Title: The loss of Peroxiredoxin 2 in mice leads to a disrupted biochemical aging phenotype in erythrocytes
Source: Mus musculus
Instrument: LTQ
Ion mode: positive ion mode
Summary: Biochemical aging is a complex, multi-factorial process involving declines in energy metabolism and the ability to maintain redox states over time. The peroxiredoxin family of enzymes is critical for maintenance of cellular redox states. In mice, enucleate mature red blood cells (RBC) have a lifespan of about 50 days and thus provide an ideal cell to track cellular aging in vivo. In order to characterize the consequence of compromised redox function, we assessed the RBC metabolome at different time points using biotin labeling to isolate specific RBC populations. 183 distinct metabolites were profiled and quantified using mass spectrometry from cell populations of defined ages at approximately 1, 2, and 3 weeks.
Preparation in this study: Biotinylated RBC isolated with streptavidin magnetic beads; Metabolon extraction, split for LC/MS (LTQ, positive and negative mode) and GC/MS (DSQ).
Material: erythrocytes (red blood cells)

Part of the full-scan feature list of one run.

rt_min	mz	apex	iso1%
0.53	151.0	7.6e4	-
0.57	147.2	2.2e5	13
0.58	146.2	3.5e5	-
0.60	446.8	7.1e4	-
0.61	598.6	7.5e4	-
0.62	530.6	1.0e5	11
0.63	850.4	7.0e4	33
0.63	276.9	6.7e4	-
0.63	137.0	6.0e4	-
0.64	107.0	9.2e5	2
0.64	190.9	7.4e5	4
0.64	123.0	6.1e5	-
0.64	168.8	4.4e5	-
0.64	258.9	3.8e5	5
0.64	326.7	3.5e5	7
0.64	242.9	3.0e5	-
0.64	342.7	2.9e5	7
0.64	274.8	2.9e5	-
0.64	410.7	2.3e5	10
0.64	206.9	2.3e5	10
0.64	478.7	2.3e5	9
0.64	494.6	2.2e5	8
0.64	310.8	1.9e5	10
0.64	462.7	1.8e5	-
0.64	159.0	1.7e5	-
0.64	546.6	1.7e5	16
0.64	614.6	1.6e5	15
0.64	358.7	1.6e5	-
0.64	426.7	1.5e5	9
0.64	630.5	1.5e5	25
0.64	562.5	1.5e5	18
0.64	698.5	1.3e5	24
0.64	714.4	1.3e5	34
0.64	646.5	1.2e5	23
0.64	578.5	1.2e5	22
0.64	766.5	1.0e5	22
0.64	682.5	9.6e4	-
0.64	378.8	8.5e4	11
0.64	750.6	8.0e4	-
0.64	290.8	7.9e4	-
0.64	866.3	6.7e4	-
0.64	834.5	6.7e4	33
0.64	632.6	6.6e4	-
0.64	730.5	6.5e4	34
0.64	662.4	6.5e4	-
0.64	700.5	6.2e4	17
0.64	189.2	1.2e6	18
0.64	152.9	2.7e5	-
0.64	227.1	2.2e5	-
0.64	125.0	1.2e5	-
0.64	782.4	1.1e5	26
0.64	510.6	1.0e5	11
0.64	294.9	7.0e4	-
0.65	175.0	5.5e5	6
0.65	236.1	1.0e5	12
0.65	104.1	4.3e6	6
0.65	164.0	1.7e5	13
0.65	198.1	7.9e4	-
0.65	186.0	7.1e4	-
0.65	156.1	6.4e4	-
0.66	134.1	2.4e5	-
0.66	143.1	1.2e5	-
0.66	185.1	7.7e4	-
0.66	133.2	7.1e4	-
0.67	147.1	1.1e6	-
0.67	126.1	2.2e5	8
0.67	210.1	3.1e5	-
0.67	226.1	2.7e5	-
0.67	120.1	1.3e5	-
0.67	397.0	1.1e5	-
0.67	184.1	9.7e4	-
0.67	277.0	8.9e4	16
0.67	131.0	6.7e4	-
0.67	313.0	6.3e4	18
0.67	99.2	6.1e4	-
0.68	285.8	8.7e5	8
0.68	258.1	1.5e5	-
0.68	151.1	8.7e4	-
0.68	472.7	7.8e4	-
0.69	162.1	9.1e5	11
0.69	205.1	7.1e5	10
0.69	170.1	6.8e5	17
0.69	357.0	4.0e5	30
0.69	148.1	3.6e5	10
0.69	202.0	2.5e5	14
0.69	339.1	2.1e5	15
0.69	152.1	2.0e5	15
0.69	356.2	1.5e5	-
0.69	187.9	1.2e5	-
0.69	204.1	1.1e5	-
0.69	201.3	1.1e5	-
0.69	220.0	9.0e4	25
0.70	118.1	1.0e6	7
0.70	374.8	1.9e5	18
0.70	176.1	1.8e5	11
0.73	146.1	3.2e5	-
0.73	132.1	6.2e5	-
0.75	374.1	9.9e4	-
0.76	116.1	5.4e5	-
0.76	162.1	6.6e4	-
0.80	230.1	9.1e5	13
0.80	457.1	2.4e5	24
0.80	459.1	1.3e5	21
0.90	160.1	1.3e6	9
0.96	487.1	2.2e5	18
0.97	118.1	3.4e5	9
0.97	244.0	1.1e5	13
1.00	219.1	9.3e4	15
1.06	204.1	3.3e6	11
1.06	487.1	2.3e5	24
1.09	170.0	7.3e6	9
1.09	338.8	2.1e5	18
1.10	348.1	4.7e6	13
1.10	694.7	5.9e5	24
1.10	226.1	8.0e4	22
1.13	153.1	3.0e7	6
1.13	304.7	7.7e5	12
1.13	338.1	3.2e5	14
1.14	150.1	7.2e5	-
1.14	151.2	1.6e5	-
1.14	304.0	9.1e4	-
1.16	364.0	5.2e5	13
1.16	670.8	2.8e5	22
1.16	977.6	6.3e4	-
1.16	308.1	7.9e6	13
1.16	614.7	4.6e5	25
1.16	921.5	9.6e4	-
1.17	123.1	5.4e6	7
1.17	655.9	2.1e5	19
1.17	137.0	3.9e6	7
1.17	273.0	4.8e5	13
1.17	484.7	2.3e5	15
1.17	443.6	1.8e5	-
1.17	258.9	1.2e5	-
1.23	348.9	6.2e5	13
1.23	696.9	1.8e5	27
1.24	404.1	3.3e5	22
1.25	262.1	2.4e5	15
1.25	209.9	6.4e4	-
1.26	202.1	1.1e5	-
1.30	124.1	1.4e6	5
1.30	360.1	8.8e4	20
1.30	129.1	7.3e4	-
1.30	107.1	3.7e5	7
1.30	153.1	3.0e5	-
1.30	138.9	2.2e5	9
1.30	290.1	1.8e5	13
1.32	130.1	1.8e5	14
1.32	147.0	1.4e5	20
1.34	371.0	1.2e5	22
1.34	186.1	8.7e6	10
1.35	307.2	1.5e7	12
1.35	613.1	6.7e6	27
1.35	185.2	4.4e5	-
1.35	920.2	2.1e5	-
1.35	705.0	6.1e4	-
1.35	429.0	4.0e5	10
1.35	182.1	2.6e5	14
1.36	245.0	8.4e4	22
1.38	380.1	7.7e4	19
1.42	218.1	4.6e5	12
1.45	268.1	8.0e4	17
1.46	132.1	7.3e5	8
1.48	177.0	5.6e5	14
1.50	138.2	9.5e4	-
1.51	135.1	3.6e7	8
1.51	268.9	1.1e6	14
1.51	268.3	3.2e5	-
1.51	528.9	8.7e4	32
1.51	195.0	8.2e4	-
1.51	487.8	6.2e4	-
1.51	132.2	9.2e5	10
1.51	265.9	7.3e4	26
1.52	402.7	6.3e5	22
1.52	536.8	2.2e5	-
1.54	126.1	2.3e5	14
1.54	380.1	1.1e5	20
1.58	466.1	7.5e4	18
1.61	169.1	1.1e5	-
1.64	152.1	1.1e5	-
1.66	168.1	1.1e5	-
1.67	100.2	8.3e4	-
1.70	191.1	4.4e5	15
1.79	191.1	8.9e5	14
1.85	531.1	7.1e4	-
1.86	174.1	2.0e7	9
1.86	346.9	8.0e5	20
1.86	567.9	7.7e4	24
1.86	172.3	1.5e5	-
1.88	247.1	1.3e5	16
1.88	166.1	6.3e5	11
1.99	212.0	1.4e5	-
1.99	531.1	1.2e5	28
2.01	195.9	1.3e5	-
2.05	220.1	1.8e5	12
2.08	205.1	4.8e5	14
2.08	225.1	9.7e4	17
2.22	210.1	1.5e7	12
2.22	419.0	1.0e6	32
2.22	418.3	4.0e5	-
